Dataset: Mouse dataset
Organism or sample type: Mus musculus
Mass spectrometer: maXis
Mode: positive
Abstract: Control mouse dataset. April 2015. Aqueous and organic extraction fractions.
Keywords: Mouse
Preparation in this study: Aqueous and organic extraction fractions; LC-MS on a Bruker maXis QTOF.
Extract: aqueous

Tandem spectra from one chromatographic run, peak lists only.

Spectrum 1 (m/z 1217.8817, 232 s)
mz 120.0794 intens 13
mz 213.0867 intens 36
mz 227.1033 intens 28
mz 228.1078 intens 15
mz 245.1046 intens 13
mz 326.1670 intens 39
mz 327.1736 intens 17
mz 342.1436 intens 14
mz 372.1679 intens 16
mz 407.1578 intens 17
mz 408.1592 intens 13
mz 414.2057 intens 14
mz 454.2367 intens 17
mz 458.1846 intens 29
mz 476.1990 intens 100
mz 477.2120 intens 15
mz 523.2388 intens 15
mz 566.2538 intens 13
mz 569.2819 intens 13
mz 622.0303 intens 21
mz 648.2448 intens 20
mz 657.6991 intens 14
mz 690.2603 intens 18
mz 736.6637 intens 14
mz 802.8130 intens 15
mz 838.1318 intens 13
mz 879.2847 intens 14
mz 879.4146 intens 13
mz 882.3452 intens 19
mz 947.4614 intens 13
mz 986.8600 intens 13
mz 1069.4473 intens 16
mz 1120.9250 intens 13
mz 1135.1826 intens 14
mz 1177.1775 intens 16
mz 1217.8672 intens 58

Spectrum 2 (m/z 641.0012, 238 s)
mz 148.0607 intens 15
mz 159.0684 intens 20
mz 188.0165 intens 15
mz 191.0990 intens 18
mz 243.1052 intens 16
mz 274.9377 intens 19
mz 275.9980 intens 18
mz 285.1686 intens 18
mz 285.9556 intens 16
mz 300.1167 intens 16
mz 304.1850 intens 16
mz 308.9939 intens 16
mz 325.2277 intens 17
mz 345.1673 intens 19
mz 357.1908 intens 18
mz 358.1845 intens 18
mz 369.1410 intens 15
mz 371.9645 intens 28
mz 381.9021 intens 15
mz 430.4199 intens 16
mz 436.0164 intens 17
mz 455.9388 intens 16
mz 459.9781 intens 17
mz 506.1110 intens 16
mz 518.0149 intens 19
mz 521.9982 intens 18
mz 522.2756 intens 15
mz 530.0315 intens 15
mz 533.1704 intens 20
mz 538.0134 intens 15
mz 540.0253 intens 22
mz 542.0079 intens 18
mz 582.0080 intens 27
mz 602.0213 intens 100
mz 603.0244 intens 24
mz 633.8093 intens 20

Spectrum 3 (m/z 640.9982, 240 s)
mz 137.0676 intens 19
mz 152.0564 intens 21
mz 170.0941 intens 24
mz 197.1046 intens 23
mz 200.8975 intens 29
mz 270.9789 intens 19
mz 350.9631 intens 23
mz 371.7227 intens 22
mz 375.1339 intens 20
mz 385.1643 intens 24
mz 406.1433 intens 20
mz 408.1632 intens 22
mz 413.7509 intens 22
mz 430.8659 intens 21
mz 455.9917 intens 19
mz 456.1064 intens 22
mz 465.5694 intens 27
mz 474.0587 intens 19
mz 488.1801 intens 19
mz 501.3049 intens 20
mz 518.0062 intens 20
mz 519.9861 intens 31
mz 523.7775 intens 20
mz 531.1959 intens 20
mz 534.9086 intens 21
mz 542.0167 intens 26
mz 578.8732 intens 22
mz 581.9921 intens 26
mz 586.6129 intens 21
mz 601.1040 intens 24
mz 602.0143 intens 100
mz 602.5198 intens 24
mz 603.0131 intens 31
mz 610.8876 intens 20
mz 622.0151 intens 26
mz 637.9596 intens 25

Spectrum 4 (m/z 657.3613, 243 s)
mz 145.0633 intens 10
mz 185.1674 intens 10
mz 195.1119 intens 10
mz 205.9328 intens 9
mz 209.1008 intens 9
mz 211.1548 intens 9
mz 259.0954 intens 9
mz 292.1883 intens 8
mz 294.1476 intens 9
mz 328.6823 intens 10
mz 331.2128 intens 9
mz 362.9839 intens 8
mz 405.8645 intens 8
mz 424.8434 intens 10
mz 425.8942 intens 9
mz 433.0002 intens 9
mz 434.9073 intens 8
mz 438.2214 intens 12
mz 440.2192 intens 8
mz 455.0232 intens 9
mz 477.3881 intens 8
mz 477.7230 intens 9
mz 478.2625 intens 9
mz 490.2490 intens 10
mz 492.2869 intens 11
mz 502.9014 intens 10
mz 523.1746 intens 11
mz 553.4504 intens 9
mz 580.8812 intens 14
mz 602.0125 intens 16
mz 603.0201 intens 8
mz 604.6565 intens 10
mz 613.6847 intens 9
mz 637.5776 intens 11
mz 647.7537 intens 10
mz 657.3646 intens 100

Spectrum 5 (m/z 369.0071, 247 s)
mz 186.9625 intens 37
mz 229.9222 intens 40
mz 247.9362 intens 34
mz 248.9447 intens 34
mz 267.9750 intens 44
mz 269.9524 intens 44
mz 270.9770 intens 35
mz 276.9824 intens 42
mz 287.9413 intens 47
mz 297.9856 intens 35
mz 299.9926 intens 37
mz 306.9856 intens 33
mz 311.9493 intens 46
mz 332.9443 intens 49
mz 333.9447 intens 44
mz 338.9927 intens 34
mz 341.2323 intens 52
mz 355.9543 intens 100
mz 359.2455 intens 36

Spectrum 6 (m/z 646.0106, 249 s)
mz 136.0838 intens 9
mz 160.0966 intens 9
mz 175.0826 intens 10
mz 185.1062 intens 14
mz 189.0713 intens 10
mz 195.0785 intens 10
mz 215.1354 intens 10
mz 217.0809 intens 10
mz 218.0938 intens 10
mz 219.0883 intens 9
mz 246.1338 intens 11
mz 293.0870 intens 10
mz 302.1335 intens 10
mz 327.1002 intens 9
mz 331.9085 intens 11
mz 361.1586 intens 10
mz 377.4039 intens 14
mz 381.1906 intens 11
mz 423.2041 intens 11
mz 457.9997 intens 9
mz 462.2260 intens 10
mz 479.7216 intens 11
mz 480.1881 intens 12
mz 481.4755 intens 12
mz 484.9228 intens 10
mz 492.2688 intens 9
mz 527.5373 intens 9
mz 540.2935 intens 11
mz 557.1223 intens 9
mz 567.7086 intens 10
mz 568.9611 intens 10
mz 576.9116 intens 11
mz 622.0206 intens 14
mz 623.0181 intens 9
mz 644.0067 intens 100
mz 646.0025 intens 23

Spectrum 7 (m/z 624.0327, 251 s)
mz 393.9713 intens 4
mz 455.9867 intens 2
mz 475.9915 intens 3
mz 477.9871 intens 5
mz 540.0052 intens 14
mz 541.0067 intens 2
mz 558.0150 intens 6
mz 622.0278 intens 100
mz 624.0311 intens 2

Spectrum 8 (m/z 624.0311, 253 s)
mz 331.9542 intens 2
mz 393.9713 intens 3
mz 413.9744 intens 3
mz 415.9697 intens 2
mz 455.9850 intens 3
mz 475.9904 intens 4
mz 477.9882 intens 5
mz 540.0043 intens 14
mz 558.0139 intens 5
mz 622.0275 intens 100
mz 624.0319 intens 2

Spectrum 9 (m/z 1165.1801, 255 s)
mz 199.1087 intens 14
mz 207.1140 intens 19
mz 213.0859 intens 16
mz 227.1038 intens 18
mz 270.1123 intens 21
mz 316.1510 intens 100
mz 326.1703 intens 13
mz 329.1333 intens 13
mz 361.1472 intens 13
mz 367.1514 intens 15
mz 373.1282 intens 19
mz 407.1531 intens 16
mz 431.1612 intens 13
mz 432.1804 intens 15
mz 434.1894 intens 13
mz 454.2334 intens 14
mz 488.1954 intens 15
mz 521.7206 intens 14
mz 560.2972 intens 18
mz 593.2446 intens 22
mz 594.2435 intens 21
mz 622.0309 intens 18
mz 636.3016 intens 13
mz 722.2950 intens 29
mz 727.2865 intens 12
mz 781.2997 intens 13
mz 821.3625 intens 13
mz 826.3364 intens 13
mz 826.3571 intens 13
mz 871.8609 intens 21
mz 903.3354 intens 13
mz 908.4041 intens 18
mz 989.4184 intens 13
mz 1042.4226 intens 13
mz 1135.4906 intens 15
mz 1147.4388 intens 13

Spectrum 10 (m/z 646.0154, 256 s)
mz 116.0723 intens 14
mz 129.1069 intens 20
mz 131.0081 intens 13
mz 168.1014 intens 12
mz 172.0803 intens 11
mz 173.1288 intens 12
mz 190.0825 intens 10
mz 200.1366 intens 10
mz 226.1165 intens 13
mz 279.9732 intens 10
mz 305.2481 intens 10
mz 321.1026 intens 11
mz 351.0638 intens 10
mz 359.1947 intens 10
mz 388.9270 intens 11
mz 397.1375 intens 10
mz 416.1997 intens 11
mz 422.2999 intens 11
mz 444.2286 intens 12
mz 455.9152 intens 10
mz 457.7315 intens 10
mz 476.0237 intens 11
mz 486.6599 intens 10
mz 506.7515 intens 11
mz 508.2714 intens 10
mz 514.7213 intens 10
mz 524.2696 intens 10
mz 526.7789 intens 10
mz 530.9300 intens 11
mz 534.2322 intens 10
mz 538.8560 intens 11
mz 545.6359 intens 13
mz 555.0200 intens 10
mz 601.0601 intens 12
mz 622.0698 intens 16
mz 644.0059 intens 100

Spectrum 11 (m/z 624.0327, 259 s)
mz 415.9702 intens 2
mz 455.9847 intens 3
mz 475.9922 intens 3
mz 477.9886 intens 5
mz 540.0044 intens 14
mz 558.0154 intens 4
mz 622.0284 intens 100
mz 624.0294 intens 3

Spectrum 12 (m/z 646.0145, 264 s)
mz 112.0530 intens 8
mz 141.0644 intens 8
mz 207.1111 intens 8
mz 212.8935 intens 8
mz 216.1378 intens 11
mz 226.1194 intens 9
mz 226.1524 intens 11
mz 258.1128 intens 10
mz 287.9243 intens 8
mz 327.2298 intens 8
mz 334.3531 intens 10
mz 352.6989 intens 8
mz 368.6784 intens 10
mz 377.1913 intens 8
mz 387.1784 intens 8
mz 394.9393 intens 11
mz 409.7046 intens 9
mz 429.2810 intens 8
mz 453.2207 intens 8
mz 454.3060 intens 8
mz 458.1914 intens 8
mz 474.1627 intens 9
mz 481.4153 intens 8
mz 482.1220 intens 8
mz 493.4268 intens 8
mz 494.0990 intens 9
mz 502.2188 intens 9
mz 521.7208 intens 8
mz 522.5666 intens 8
mz 583.8011 intens 8
mz 593.2448 intens 8
mz 600.7673 intens 9
mz 602.0460 intens 8
mz 641.3066 intens 8
mz 644.0045 intens 100
mz 646.0159 intens 8
